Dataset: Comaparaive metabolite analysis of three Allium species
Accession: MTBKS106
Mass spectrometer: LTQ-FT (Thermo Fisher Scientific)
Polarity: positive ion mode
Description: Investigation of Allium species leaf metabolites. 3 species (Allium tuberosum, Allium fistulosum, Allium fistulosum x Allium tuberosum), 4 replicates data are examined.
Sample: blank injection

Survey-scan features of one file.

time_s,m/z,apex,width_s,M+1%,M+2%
856,199.988,1.1e4,16,-,-
860,224.012,6.5e4,39,-,-
862,558.584,1.3e4,22,-,-
862,557.172,1.2e4,16,-,-
866,266.233,4.1e4,16,-,-
866,142.098,2.5e4,12,-,-
866,224.186,2.2e4,51,-,-
866,182.985,1.4e4,10,-,-
866,386.014,1.3e4,8,-,-
866,408.135,1.2e4,59,-,-
868,381.035,1.8e4,10,-,-
872,294.264,1.6e4,65,-,-
874,274.001,1.5e4,37,-,-
874,394.367,1.4e4,14,-,-
874,613.164,1.3e4,8,-,-
876,378.026,1.1e4,51,-,-
878,266.232,5.6e4,14,-,-
878,142.097,3.9e4,16,-,-
878,628.218,1.1e4,8,-,-
878,306.993,9.3e3,31,-,-
878,190.071,8.9e3,8,-,-
880,241.074,2.9e4,24,-,-
880,540.611,1.7e4,14,-,-
884,224.012,5.5e4,12,-,-
884,810.431,1.9e4,33,-,-
884,554.156,9.1e3,26,-,-
886,307.998,1.4e4,63,-,-
888,195.088,2.6e4,48,-,-
890,811.435,1.3e4,60,-,-
894,236.184,2.6e4,79,-,-
894,810.891,1.5e4,26,-,-
898,142.097,3.4e4,16,-,-
898,391.284,2.8e4,24,-,-
898,539.619,1.3e4,20,-,-
900,266.233,4.1e4,8,27,-
900,215.850,1.3e4,20,-,-
900,628.226,1.1e4,8,-,-
902,554.193,1.1e4,14,-,-
904,557.171,1.5e4,25,-,-
904,578.309,1.0e4,12,-,-
904,142.098,1.0e4,12,-,-
906,308.269,1.6e4,12,-,-
908,613.164,1.7e4,12,-,-
908,480.163,1.7e4,67,-,-
910,302.020,2.8e4,29,-,-
910,236.184,2.5e4,39,-,-
910,324.069,1.5e4,25,-,-
912,519.138,1.8e4,31,-,-
914,353.023,1.4e4,70,-,-
914,357.061,1.3e4,17,-,-
914,306.992,1.1e4,82,-,-
916,386.015,6.1e4,14,-,-
916,241.074,3.1e4,29,-,-
916,427.041,2.4e4,17,-,-
916,812.417,1.9e4,27,-,-
916,432.020,1.8e4,21,-,-
916,208.082,1.5e4,25,-,-
917,307.998,2.1e4,43,-,-
917,481.161,1.5e4,29,-,-
917,305.003,1.1e4,14,-,-
919,266.232,5.1e4,69,-,-
919,249.206,2.9e4,106,-,-
919,613.932,1.7e4,31,-,-
919,223.015,1.4e4,6,-,-
921,1147.095,1.6e4,12,-,-
921,509.187,1.5e4,43,-,-
923,1147.753,1.3e4,112,-,-
925,142.097,4.1e4,29,-,-
927,195.088,2.2e4,19,-,-
929,469.353,5.9e4,359,-,-
929,236.166,2.5e4,14,-,-
929,224.186,2.4e4,96,-,-
929,539.624,1.7e4,14,-,-
931,464.130,3.4e4,70,-,-
931,198.185,1.7e4,103,-,-
931,215.849,1.5e4,19,-,-
931,407.137,1.1e4,35,-,-
935,612.166,1.8e4,18,-,-
935,268.061,1.1e4,39,-,-
937,232.980,1.4e4,30,-,-
937,223.015,1.4e4,10,-,-
939,267.236,1.2e4,29,-,-
941,142.097,4.0e4,42,-,-
941,540.946,2.4e4,62,-,-
941,557.171,1.4e4,17,-,-
943,480.163,1.7e4,15,-,-
947,558.919,1.8e4,40,-,-
947,269.809,1.5e4,29,-,-
948,227.983,3.9e4,77,-,-
948,195.088,2.3e4,25,-,-
948,294.264,2.0e4,52,-,-
948,539.624,1.8e4,19,-,-
952,539.613,2.0e4,20,-,-
952,812.417,1.7e4,17,-,-
952,353.022,1.7e4,13,-,-
952,359.748,1.7e4,71,-,-
954,613.598,1.6e4,22,-,-
954,308.002,1.4e4,34,-,-
956,269.813,1.6e4,41,-,-
956,519.138,1.5e4,36,-,-
956,223.015,1.2e4,17,-,-
960,266.233,4.0e4,9,-,-
960,558.584,2.4e4,20,-,-
960,279.159,1.3e4,61,-,-
962,628.206,1.5e4,15,-,-
962,818.411,1.3e4,41,-,-
962,215.849,1.3e4,54,-,-
962,463.136,1.1e4,39,-,-
962,274.009,9.8e3,28,-,-
967,610.294,1.7e4,30,-,-
967,307.002,1.3e4,34,-,-
973,539.615,1.7e4,49,-,-
973,554.156,1.3e4,45,-,-
975,236.184,2.3e4,15,-,-
975,359.747,1.4e4,15,-,-
975,269.809,1.4e4,21,-,-
977,142.097,3.5e4,19,-,-
978,199.988,1.6e4,71,-,-
982,227.983,3.9e4,19,-,-
982,305.003,1.0e4,26,-,-
984,480.163,1.2e4,21,-,-
986,810.949,1.5e4,97,-,-
986,610.210,9.2e3,21,-,-
987,540.946,2.2e4,34,-,-
987,481.162,2.1e4,15,-,-
987,590.060,1.5e4,38,-,-
989,379.038,4.4e4,114,-,-
989,195.088,2.5e4,21,-,-
991,142.097,3.7e4,24,-,-
991,557.171,1.6e4,17,-,-
993,509.187,1.0e4,22,-,-
993,371.101,9.9e3,32,-,-
995,469.353,5.5e4,45,-,-
995,249.206,3.0e4,30,-,-
997,227.983,3.7e4,24,-,-
997,377.041,3.3e4,156,-,-
997,382.029,1.3e4,15,-,-
999,274.007,6.0e4,11,-,-
999,539.622,1.7e4,38,-,-
999,267.236,1.6e4,60,-,-
999,702.212,1.3e4,41,-,-
1001,810.894,2.3e4,13,-,-
1003,432.020,1.4e4,21,-,-
1004,818.411,1.3e4,23,-,-
1006,630.190,2.5e4,69,-,-
1008,812.417,2.1e4,66,-,-
1010,266.232,5.4e4,30,-,-
1010,1119.760,9.7e3,15,-,-
1010,463.117,9.5e3,41,-,-
1012,236.164,2.6e4,36,-,-
1012,269.814,1.4e4,30,-,-
1012,1103.701,1.3e4,49,-,-
1014,359.750,1.8e4,68,-,-
1014,306.992,1.3e4,9,-,-
1016,538.148,3.6e4,76,-,-
1016,419.190,1.5e4,41,-,-
1016,613.164,1.2e4,90,-,-
1016,306.995,1.1e4,55,-,-
1018,1147.754,1.3e4,49,-,-
1018,208.082,1.1e4,15,-,-
1020,236.184,3.4e4,86,-,-
1027,266.232,5.0e4,26,-,-
1027,249.206,3.0e4,17,-,-
1027,236.164,3.0e4,7,-,-
1029,376.045,1.2e4,127,-,-
1031,274.006,5.9e4,30,-,-
1031,568.190,2.2e4,72,-,-
1031,463.117,9.0e3,11,-,-
1035,811.937,9.6e3,15,-,-
1037,227.983,4.0e4,76,-,-
1037,629.192,3.5e4,214,-,-
1037,249.206,2.1e4,15,-,-
1037,537.157,1.7e4,13,-,-
1037,378.028,1.2e4,34,-,-
1037,480.142,9.1e3,41,-,-
1038,539.614,1.9e4,17,-,-
1040,810.447,1.5e4,205,-,-
1042,554.184,1.6e4,170,-,-
1042,236.114,1.2e4,22,-,-
1042,557.171,1.1e4,35,-,-
1044,142.097,3.8e4,56,-,-
1044,463.136,1.1e4,32,-,-
1046,359.750,1.5e4,26,-,-
1046,199.988,1.5e4,34,-,-
1046,376.032,1.2e4,59,-,-
1048,266.233,4.7e4,7,-,-
1048,610.261,1.2e4,88,-,-
1049,390.111,1.0e4,37,-,-
1049,380.022,9.5e3,51,-,-
1051,540.145,9.4e3,11,-,-
1053,266.232,4.9e4,22,-,-
1055,142.098,3.2e4,11,-,-
1058,249.206,2.7e4,22,-,-
1058,359.744,1.8e4,59,-,-
1060,195.087,2.2e4,9,-,-
1060,590.060,1.3e4,31,-,-
1062,481.161,1.9e4,38,-,-
1062,382.029,1.3e4,45,-,-
1066,539.618,1.8e4,24,-,-
1066,818.411,1.4e4,27,-,-
